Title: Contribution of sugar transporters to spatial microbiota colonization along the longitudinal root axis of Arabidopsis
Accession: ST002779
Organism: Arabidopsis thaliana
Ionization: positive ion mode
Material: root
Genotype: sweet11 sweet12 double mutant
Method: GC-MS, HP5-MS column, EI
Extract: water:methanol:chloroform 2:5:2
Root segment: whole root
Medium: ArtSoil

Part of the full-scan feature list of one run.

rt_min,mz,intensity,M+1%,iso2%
9.46,222.0,6.0e3,-,-
9.46,445.1,3.0e3,24,13
9.46,217.1,3.3e3,-,-
9.46,279.0,1.5e3,-,-
9.48,341.0,1.7e3,37,-
9.49,225.0,1.6e3,-,-
9.51,132.0,1.3e4,-,-
9.51,187.1,3.1e3,-,-
9.51,143.0,2.6e3,-,-
9.51,61.0,2.3e3,-,-
9.51,185.1,2.1e3,-,-
9.51,105.0,2.0e3,-,-
9.51,171.1,3.0e3,-,-
9.51,119.0,2.3e3,-,-
9.51,101.0,1.7e3,-,-
9.51,95.1,1.4e4,-,-
9.51,70.1,1.4e4,-,-
9.51,82.1,1.2e4,-,-
9.51,81.1,7.3e3,-,-
9.51,67.0,6.9e3,-,-
9.51,86.1,4.5e3,-,-
9.51,141.0,2.4e3,-,-
9.51,159.0,2.2e3,-,-
9.52,157.1,6.9e3,17,-
9.52,68.1,3.0e3,-,-
9.52,153.1,2.3e3,-,-
9.55,241.0,4.2e3,-,-
9.56,209.0,1.5e3,-,-
9.59,174.1,5.6e3,-,-
9.59,193.0,1.8e3,-,-
9.59,151.0,1.7e3,-,-
9.60,119.0,2.6e3,-,-
9.60,207.0,7.4e3,25,-
9.60,190.1,4.4e3,-,-
9.60,203.0,4.2e3,-,-
9.60,85.0,1.8e3,-,-
9.60,89.0,1.7e3,-,-
9.60,189.1,1.2e4,-,-
9.60,116.0,1.2e4,-,-
9.60,133.0,1.1e4,-,-
